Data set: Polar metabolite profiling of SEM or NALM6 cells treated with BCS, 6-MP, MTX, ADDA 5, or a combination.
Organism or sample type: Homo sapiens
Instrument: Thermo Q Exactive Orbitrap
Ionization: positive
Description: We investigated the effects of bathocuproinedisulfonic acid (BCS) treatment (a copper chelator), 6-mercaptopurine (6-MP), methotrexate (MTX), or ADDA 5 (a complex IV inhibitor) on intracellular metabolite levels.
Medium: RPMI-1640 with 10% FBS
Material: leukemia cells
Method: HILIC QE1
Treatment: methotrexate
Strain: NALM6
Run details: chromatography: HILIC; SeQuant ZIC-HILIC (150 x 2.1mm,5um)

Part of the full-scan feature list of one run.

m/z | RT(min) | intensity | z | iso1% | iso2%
158.165 | 11.85 | 4.2e4 | - | - | -
334.076 | 11.85 | 4.1e4 | - | - | -
828.422 | 11.87 | 1.3e5 | - | - | -
828.755 | 11.87 | 6.1e4 | - | - | -
710.076 | 11.93 | 1.1e5 | - | - | -
100.063 | 11.96 | 9.1e5 | - | - | -
81.045 | 11.96 | 1.3e5 | - | - | -
124.104 | 11.96 | 5.8e4 | - | - | -
189.159 | 11.98 | 6.4e4 | - | - | -
306.092 | 12.01 | 2.3e5 | - | - | -
328.074 | 12.01 | 1.3e5 | - | - | -
407.042 | 12.01 | 1.1e5 | - | - | -
402.087 | 12.01 | 1.0e5 | - | - | -
480.098 | 12.01 | 9.0e4 | - | - | -
403.061 | 12.01 | 8.6e4 | - | - | -
640.044 | 12.01 | 7.3e4 | - | - | -
520.104 | 12.01 | 5.1e4 | - | - | -
136.061 | 12.07 | 8.9e5 | - | - | -
74.096 | 12.07 | 7.8e5 | - | - | -
125.084 | 12.07 | 7.6e5 | - | - | -
124.082 | 12.07 | 7.2e5 | - | - | -
85.039 | 12.07 | 4.6e5 | - | - | -
102.055 | 12.07 | 3.0e5 | - | - | -
114.066 | 12.07 | 3.0e5 | 1 | 8 | -
75.055 | 12.07 | 2.4e5 | - | - | -
88.075 | 12.07 | 2.2e5 | - | - | -
111.055 | 12.07 | 2.1e5 | - | - | -
74.060 | 12.07 | 1.4e5 | - | - | -
124.095 | 12.07 | 1.4e5 | - | - | -
111.066 | 12.07 | 1.3e5 | - | - | -
137.082 | 12.07 | 9.6e4 | - | - | -
407.984 | 12.07 | 4.0e4 | - | - | -
72.068 | 12.09 | 2.1e5 | - | - | -
125.093 | 12.09 | 7.8e4 | - | - | -
119.085 | 12.15 | 1.3e5 | - | - | -
124.051 | 12.15 | 1.1e5 | - | - | -
124.096 | 12.17 | 1.1e5 | - | - | -
83.060 | 12.20 | 3.8e5 | - | - | -
424.101 | 12.20 | 7.5e4 | - | - | -
333.092 | 12.23 | 6.2e4 | - | - | -
462.360 | 12.23 | 4.7e4 | - | - | -
403.117 | 12.23 | 4.1e4 | - | - | -
125.084 | 12.26 | 7.2e5 | - | - | -
334.076 | 12.26 | 1.1e5 | - | - | -
710.076 | 12.26 | 1.1e5 | - | - | -
133.097 | 12.26 | 1.0e5 | - | - | -
369.249 | 12.26 | 1.0e5 | - | - | -
827.919 | 12.26 | 8.4e4 | 3 | 143 | -
709.790 | 12.26 | 8.1e4 | - | - | -
828.421 | 12.26 | 8.1e4 | - | - | -
124.069 | 12.26 | 5.6e4 | - | - | -
110.071 | 12.26 | 4.9e4 | - | - | -
133.079 | 12.26 | 4.8e4 | - | - | -
85.076 | 12.26 | 4.8e4 | - | - | -
139.074 | 12.26 | 4.4e4 | - | - | -
157.060 | 12.26 | 4.0e4 | - | - | -
124.106 | 12.26 | 3.9e4 | - | - | -
709.933 | 12.31 | 1.6e5 | - | - | -
111.091 | 12.34 | 4.3e5 | - | - | -
116.070 | 12.34 | 1.6e5 | - | - | -
161.082 | 12.34 | 3.9e4 | - | - | -
136.061 | 12.37 | 8.2e5 | - | - | -
162.961 | 12.37 | 5.7e4 | - | - | -
129.065 | 12.37 | 4.0e4 | - | - | -
536.005 | 12.37 | 3.9e4 | - | - | -
74.096 | 12.39 | 9.2e5 | - | - | -
125.084 | 12.39 | 8.0e5 | - | - | -
124.083 | 12.39 | 3.4e5 | - | - | -
124.093 | 12.39 | 3.2e5 | - | - | -
153.077 | 12.39 | 2.2e5 | - | - | -
101.071 | 12.39 | 1.7e5 | - | - | -
124.124 | 12.39 | 1.6e5 | - | - | -
124.049 | 12.39 | 1.3e5 | - | - | -
115.050 | 12.39 | 6.2e4 | - | - | -
386.071 | 12.39 | 6.0e4 | - | - | -
317.049 | 12.39 | 4.6e4 | - | - | -
267.083 | 12.39 | 4.0e4 | - | - | -
185.111 | 12.39 | 3.8e4 | - | - | -
75.055 | 12.42 | 2.4e5 | - | - | -
401.011 | 12.42 | 1.9e5 | - | - | -
445.977 | 12.42 | 6.3e4 | - | - | -
407.019 | 12.42 | 5.0e4 | - | - | -
396.997 | 12.42 | 4.0e4 | - | - | -
663.451 | 12.42 | 3.8e4 | - | - | -
363.055 | 12.45 | 8.0e5 | 1 | 16 | -
385.037 | 12.45 | 5.2e5 | 1 | 15 | -
408.113 | 12.45 | 3.0e5 | 1 | 16 | -
380.081 | 12.45 | 2.4e5 | 1 | 18 | -
710.219 | 12.45 | 9.1e4 | - | - | -
828.589 | 12.45 | 6.1e4 | - | - | -
358.076 | 12.45 | 4.2e4 | - | - | -
523.997 | 12.47 | 3.5e5 | 1 | 18 | -
345.044 | 12.47 | 1.6e5 | - | - | -
563.976 | 12.47 | 5.9e4 | - | - | -
522.251 | 12.47 | 4.3e4 | - | - | -
347.071 | 12.61 | 1.2e5 | - | - | -
278.086 | 12.64 | 4.3e5 | - | - | -
249.107 | 12.64 | 3.2e5 | - | - | -
231.097 | 12.64 | 3.1e5 | - | - | -
296.097 | 12.64 | 2.7e5 | - | - | -
216.086 | 12.64 | 2.6e5 | - | - | -
277.102 | 12.64 | 1.2e5 | - | - | -
321.092 | 12.64 | 1.2e5 | - | - | -
275.087 | 12.64 | 1.0e5 | - | - | -
258.109 | 12.64 | 9.4e4 | - | - | -
314.107 | 12.64 | 8.4e4 | - | - | -
295.113 | 12.64 | 6.0e4 | - | - | -
250.092 | 12.64 | 5.4e4 | - | - | -
241.081 | 12.64 | 5.4e4 | - | - | -
260.076 | 12.64 | 5.0e4 | - | - | -
173.092 | 12.64 | 4.0e4 | - | - | -
300.068 | 12.64 | 3.9e4 | - | - | -
439.043 | 12.69 | 5.2e4 | - | - | -
371.021 | 12.69 | 4.5e4 | - | - | -
161.128 | 12.69 | 4.5e4 | - | - | -
152.056 | 12.72 | 5.6e4 | - | - | -
366.066 | 12.72 | 5.5e4 | - | - | -
710.076 | 12.72 | 5.0e4 | - | - | -
124.095 | 12.78 | 7.5e4 | - | - | -
125.084 | 12.83 | 5.4e5 | - | - | -
124.124 | 12.83 | 9.5e4 | - | - | -
125.092 | 12.83 | 7.1e4 | - | - | -
124.072 | 12.83 | 4.9e4 | - | - | -
124.050 | 12.89 | 1.3e5 | - | - | -
124.077 | 12.91 | 1.6e5 | - | - | -
413.021 | 12.91 | 8.1e4 | - | - | -
144.102 | 12.91 | 4.3e4 | - | - | -
113.963 | 12.91 | 4.3e4 | - | - | -
74.096 | 12.94 | 8.6e5 | - | - | -
128.953 | 12.94 | 3.8e4 | - | - | -
100.063 | 12.97 | 7.5e5 | - | - | -
83.060 | 12.97 | 4.1e5 | - | - | -
85.039 | 12.97 | 2.9e5 | - | - | -
72.068 | 12.97 | 2.5e5 | - | - | -
124.094 | 12.97 | 1.5e5 | - | - | -
111.066 | 12.97 | 1.1e5 | - | - | -
125.084 | 13.00 | 8.4e5 | 1 | 9 | -
124.078 | 13.02 | 1.9e5 | - | - | -
124.050 | 13.02 | 1.7e5 | - | - | -
124.095 | 13.02 | 1.6e5 | - | - | -
123.079 | 13.02 | 6.1e4 | - | - | -
166.071 | 13.10 | 6.4e5 | 1 | 5 | 3
216.086 | 13.10 | 2.0e5 | - | - | -
231.097 | 13.10 | 1.8e5 | - | - | -
296.097 | 13.10 | 1.3e5 | - | - | -
300.068 | 13.10 | 4.2e4 | - | - | -
148.060 | 13.13 | 7.2e5 | 1 | 4 | -
147.076 | 13.13 | 4.6e5 | - | - | -
278.086 | 13.13 | 2.8e5 | - | - | -
258.109 | 13.13 | 2.4e5 | - | - | -
249.107 | 13.13 | 1.8e5 | - | - | -
101.071 | 13.13 | 1.5e5 | - | - | -
213.086 | 13.13 | 8.9e4 | - | - | -
277.102 | 13.13 | 8.3e4 | - | - | -
260.076 | 13.13 | 7.5e4 | - | - | -
321.092 | 13.13 | 7.2e4 | - | - | -
241.081 | 13.13 | 4.7e4 | - | - | -
314.107 | 13.13 | 4.6e4 | - | - | -
230.113 | 13.13 | 3.9e4 | - | - | -
159.076 | 13.13 | 3.8e4 | - | - | -
136.061 | 13.16 | 7.4e5 | - | - | -
130.049 | 13.16 | 4.1e5 | - | - | -
75.055 | 13.16 | 2.8e5 | - | - | -
79.021 | 13.16 | 1.2e5 | - | - | -
84.044 | 13.16 | 9.7e4 | - | - | -
440.942 | 13.16 | 7.1e4 | - | - | -
124.102 | 13.16 | 6.6e4 | - | - | -
104.107 | 13.16 | 6.4e4 | - | - | -
132.065 | 13.16 | 6.0e4 | - | - | -
347.071 | 13.16 | 5.9e4 | - | - | -
173.092 | 13.16 | 4.2e4 | - | - | -
124.094 | 13.19 | 1.4e5 | - | - | -
125.084 | 13.27 | 7.4e5 | - | - | -
124.082 | 13.27 | 5.8e5 | - | - | -
124.123 | 13.27 | 1.7e5 | - | - | -
111.091 | 13.32 | 4.2e5 | - | - | -
75.055 | 13.32 | 3.0e5 | - | - | -
76.039 | 13.32 | 6.6e4 | - | - | -
85.076 | 13.32 | 4.2e4 | - | - | -
665.127 | 13.35 | 8.2e5 | 1 | 25 | 6
155.127 | 13.35 | 8.2e5 | - | - | -
360.032 | 13.35 | 6.8e5 | 1 | 13 | -
367.134 | 13.35 | 5.3e5 | 1 | 14 | -
366.040 | 13.35 | 2.7e5 | 1 | 17 | -
276.071 | 13.35 | 2.6e5 | - | - | -
246.180 | 13.35 | 2.0e5 | - | - | -
286.055 | 13.35 | 1.9e5 | 1 | 14 | -
130.086 | 13.35 | 1.4e5 | - | - | -
212.055 | 13.35 | 1.3e5 | - | - | -
380.129 | 13.35 | 6.3e4 | - | - | -
687.109 | 13.35 | 5.4e4 | - | - | -
382.014 | 13.35 | 4.1e4 | - | - | -
304.065 | 13.38 | 5.7e5 | 1 | 12 | -
194.044 | 13.38 | 2.0e5 | - | - | -
258.060 | 13.38 | 1.2e5 | - | - | -
240.050 | 13.38 | 5.8e4 | - | - | -
385.072 | 13.38 | 4.2e4 | - | - | -
125.092 | 13.46 | 4.9e4 | - | - | -
100.063 | 13.49 | 3.1e5 | - | - | -
147.112 | 13.52 | 5.1e5 | 1 | 6 | -
83.060 | 13.52 | 4.6e5 | 1 | 5 | -
154.123 | 13.52 | 6.1e4 | - | - | -
388.022 | 13.52 | 5.8e4 | - | - | -
137.103 | 13.54 | 6.5e5 | - | - | -
85.039 | 13.54 | 2.3e5 | - | - | -
111.055 | 13.54 | 1.9e5 | - | - | -
130.086 | 13.54 | 1.9e5 | - | - | -
101.071 | 13.54 | 1.6e5 | - | - | -
709.790 | 13.54 | 5.2e4 | - | - | -
136.061 | 13.57 | 8.1e5 | - | - | -
125.084 | 13.57 | 6.4e5 | - | - | -
119.085 | 13.57 | 1.5e5 | - | - | -
124.077 | 13.57 | 1.3e5 | - | - | -
124.082 | 13.71 | 4.6e5 | - | - | -
721.505 | 13.71 | 1.6e5 | 1 | 50 | -
734.981 | 13.71 | 1.3e5 | 1 | 39 | -
439.223 | 13.71 | 7.1e4 | - | - | -
266.113 | 13.71 | 4.8e4 | - | - | -
199.015 | 13.71 | 4.2e4 | - | - | -
710.076 | 13.71 | 4.0e4 | - | - | -
440.942 | 13.71 | 3.8e4 | - | - | -
203.102 | 13.73 | 2.3e5 | - | - | -
118.079 | 13.73 | 1.9e5 | - | - | -
370.167 | 13.73 | 1.5e5 | - | - | -
366.066 | 13.73 | 1.0e5 | - | - | -
714.809 | 13.73 | 8.8e4 | - | - | -
557.993 | 13.73 | 7.5e4 | - | - | -
523.997 | 13.73 | 6.1e4 | - | - | -
139.086 | 13.73 | 5.6e4 | - | - | -
621.442 | 13.73 | 5.5e4 | - | - | -
548.227 | 13.73 | 5.2e4 | - | - | -
362.156 | 13.73 | 5.1e4 | - | - | -
211.169 | 13.73 | 4.1e4 | - | - | -
371.021 | 13.73 | 4.1e4 | - | - | -
354.227 | 13.73 | 4.0e4 | - | - | -
282.115 | 13.73 | 3.8e4 | - | - | -
72.068 | 13.76 | 8.0e5 | - | - | -
178.108 | 13.76 | 2.1e5 | - | - | -
112.050 | 13.76 | 1.8e5 | - | - | -
126.066 | 13.76 | 1.5e5 | - | - | -
137.082 | 13.76 | 1.1e5 | - | - | -
167.092 | 13.76 | 7.5e4 | - | - | -
141.089 | 13.76 | 5.9e4 | - | - | -
226.158 | 13.76 | 5.1e4 | - | - | -
302.247 | 13.76 | 4.4e4 | - | - | -
399.346 | 13.76 | 4.3e4 | - | - | -
231.097 | 13.76 | 4.3e4 | - | - | -
197.001 | 13.76 | 4.0e4 | - | - | -
179.092 | 13.79 | 2.7e5 | - | - | -
202.108 | 13.79 | 7.3e4 | - | - | -
75.055 | 13.82 | 8.0e5 | - | - | -
102.127 | 13.82 | 2.6e5 | - | - | -
120.065 | 13.82 | 2.4e5 | - | - | -
115.123 | 13.82 | 1.4e5 | - | - | -
72.081 | 13.82 | 1.2e5 | - | - | -
104.070 | 13.82 | 1.1e5 | - | - | -
191.164 | 13.82 | 8.4e4 | - | - | -
181.089 | 13.82 | 6.7e4 | - | - | -
98.096 | 13.82 | 5.9e4 | - | - | -
136.075 | 13.82 | 5.6e4 | - | - | -
129.065 | 13.82 | 5.1e4 | - | - | -
96.080 | 13.82 | 5.0e4 | - | - | -
114.110 | 13.82 | 4.6e4 | - | - | -
97.076 | 13.82 | 4.6e4 | - | - | -
161.082 | 13.82 | 4.6e4 | - | - | -
125.037 | 13.82 | 4.3e4 | - | - | -
180.029 | 13.82 | 3.8e4 | - | - | -
83.060 | 13.84 | 6.7e5 | - | - | -
176.139 | 13.84 | 3.4e5 | - | - | -
88.112 | 13.84 | 1.2e5 | - | - | -
195.135 | 13.84 | 1.1e5 | - | - | -
305.140 | 13.84 | 7.4e4 | - | - | -
156.149 | 13.84 | 6.0e4 | - | - | -
150.018 | 13.84 | 5.3e4 | - | - | -
558.986 | 13.84 | 4.6e4 | - | - | -
87.091 | 13.84 | 4.2e4 | - | - | -
124.095 | 13.87 | 1.2e5 | - | - | -
124.093 | 13.90 | 5.2e5 | - | - | -
114.066 | 13.90 | 4.7e5 | - | - | -
153.077 | 13.90 | 3.6e5 | - | - | -
124.079 | 13.90 | 2.7e5 | - | - | -
81.045 | 13.90 | 1.6e5 | - | - | -
138.066 | 13.90 | 1.3e5 | - | - | -
115.050 | 13.90 | 1.2e5 | - | - | -
99.055 | 13.90 | 1.1e5 | - | - | -
84.055 | 13.90 | 6.0e4 | - | - | -
200.128 | 13.90 | 5.6e4 | - | - | -
103.086 | 13.90 | 5.5e4 | - | - | -
96.044 | 13.90 | 5.5e4 | - | - | -
178.061 | 13.90 | 4.4e4 | - | - | -
117.138 | 13.90 | 4.1e4 | - | - | -
100.039 | 13.90 | 3.9e4 | - | - | -
198.017 | 13.90 | 3.8e4 | - | - | -
85.039 | 13.93 | 6.8e5 | - | - | -
88.075 | 13.93 | 4.6e5 | - | - | -
196.119 | 13.93 | 2.8e5 | - | - | -
155.092 | 13.93 | 2.5e5 | - | - | -
111.066 | 13.93 | 2.4e5 | - | - | -
119.085 | 13.93 | 2.3e5 | - | - | -
140.081 | 13.93 | 1.8e5 | - | - | -
166.108 | 13.93 | 1.5e5 | - | - | -
175.109 | 13.93 | 1.4e5 | - | - | -
149.082 | 13.93 | 1.3e5 | - | - | -
142.948 | 13.93 | 6.0e4 | - | - | -
97.039 | 13.93 | 5.3e4 | - | - | -
135.055 | 13.93 | 4.9e4 | - | - | -
152.081 | 13.93 | 3.8e4 | - | - | -
188.175 | 13.95 | 4.4e5 | - | - | -
70.065 | 13.95 | 1.1e5 | - | - | -
253.096 | 13.95 | 5.1e4 | - | - | -
242.174 | 13.95 | 4.3e4 | - | - | -
175.111 | 13.98 | 2.0e5 | - | - | -
138.105 | 13.98 | 1.1e5 | - | - | -
185.118 | 13.98 | 8.0e4 | - | - | -
221.055 | 13.98 | 4.9e4 | - | - | -
268.103 | 13.98 | 4.4e4 | - | - | -
266.112 | 13.98 | 4.3e4 | - | - | -
158.092 | 14.01 | 4.8e5 | - | - | -
197.100 | 14.01 | 3.8e5 | - | - | -
116.070 | 14.01 | 2.7e5 | - | - | -
386.162 | 14.01 | 1.8e5 | - | - | -
219.082 | 14.01 | 1.3e5 | - | - | -
122.084 | 14.01 | 7.6e4 | - | - | -
157.108 | 14.01 | 6.5e4 | - | - | -
113.963 | 14.01 | 4.7e4 | - | - | -
166.086 | 14.01 | 4.1e4 | - | - | -
168.011 | 14.01 | 3.9e4 | - | - | -
154.044 | 14.01 | 3.8e4 | - | - | -
130.097 | 14.03 | 1.8e5 | - | - | -
175.125 | 14.03 | 1.7e5 | - | - | -
124.123 | 14.06 | 1.4e5 | - | - | -
124.068 | 14.06 | 3.8e4 | - | - | -
111.091 | 14.09 | 8.5e5 | - | - | -
176.116 | 14.09 | 5.9e5 | 1 | 6 | -
184.123 | 14.09 | 5.2e5 | - | - | -
184.129 | 14.09 | 1.9e5 | - | - | -
138.105 | 14.09 | 1.4e5 | - | - | -
177.123 | 14.09 | 1.3e5 | - | - | -
207.108 | 14.09 | 1.3e5 | - | - | -
412.389 | 14.09 | 1.2e5 | - | - | -
167.103 | 14.09 | 1.2e5 | - | - | -
175.130 | 14.09 | 9.9e4 | - | - | -
112.087 | 14.09 | 6.5e4 | - | - | -
200.164 | 14.09 | 5.7e4 | - | - | -
421.334 | 14.09 | 5.3e4 | - | - | -
226.159 | 14.09 | 5.0e4 | - | - | -
229.090 | 14.09 | 5.0e4 | - | - | -
189.179 | 14.09 | 4.5e4 | - | - | -
132.065 | 14.09 | 4.5e4 | - | - | -
140.070 | 14.09 | 4.3e4 | - | - | -
485.218 | 14.09 | 4.1e4 | - | - | -
144.102 | 14.09 | 3.9e4 | - | - | -
177.126 | 14.09 | 3.9e4 | - | - | -
190.107 | 14.09 | 3.8e4 | - | - | -
315.173 | 14.09 | 3.8e4 | - | - | -
125.093 | 14.12 | 1.3e5 | - | - | -
378.968 | 14.12 | 4.1e4 | - | - | -
187.131 | 14.17 | 5.2e4 | - | - | -
399.346 | 14.17 | 4.6e4 | - | - | -
145.169 | 14.17 | 3.9e4 | - | - | -
180.029 | 14.17 | 3.8e4 | - | - | -
101.071 | 14.20 | 7.4e5 | - | - | -
176.139 | 14.20 | 2.5e5 | - | - | -
70.065 | 14.20 | 7.4e4 | - | - | -
98.096 | 14.20 | 5.0e4 | - | - | -
237.169 | 14.20 | 4.5e4 | - | - | -
120.055 | 14.20 | 4.0e4 | - | - | -
175.127 | 14.23 | 1.6e5 | - | - | -
721.505 | 14.23 | 1.3e5 | - | - | -
72.044 | 14.23 | 4.4e4 | - | - | -
329.061 | 14.23 | 4.1e4 | - | - | -
219.174 | 14.23 | 4.1e4 | - | - | -
186.039 | 14.23 | 4.0e4 | - | - | -
121.076 | 14.23 | 3.9e4 | - | - | -
428.036 | 14.25 | 7.2e4 | - | - | -
145.133 | 14.25 | 4.6e4 | - | - | -
166.013 | 14.25 | 4.4e4 | - | - | -
102.127 | 14.28 | 2.7e5 | - | - | -
88.112 | 14.28 | 1.5e5 | - | - | -
90.091 | 14.28 | 1.1e5 | - | - | -
104.107 | 14.28 | 8.2e4 | - | - | -
175.180 | 14.28 | 6.7e4 | - | - | -
89.107 | 14.28 | 5.7e4 | - | - | -
117.138 | 14.28 | 5.4e4 | - | - | -
97.076 | 14.28 | 5.0e4 | - | - | -
205.060 | 14.28 | 4.4e4 | - | - | -
143.045 | 14.28 | 3.9e4 | - | - | -
128.107 | 14.28 | 3.9e4 | - | - | -
124.083 | 14.31 | 5.0e5 | - | - | -
124.104 | 14.33 | 4.3e4 | - | - | -
710.076 | 14.36 | 6.1e4 | - | - | -
121.028 | 14.39 | 4.7e4 | - | - | -
185.184 | 14.39 | 4.1e4 | - | - | -
125.084 | 14.44 | 8.8e5 | - | - | -
85.039 | 14.44 | 3.7e5 | - | - | -
76.039 | 14.44 | 2.7e5 | - | - | -
126.093 | 14.44 | 1.3e5 | - | - | -
85.076 | 14.44 | 1.2e5 | - | - | -
117.066 | 14.44 | 5.8e4 | - | - | -
151.050 | 14.44 | 4.9e4 | - | - | -
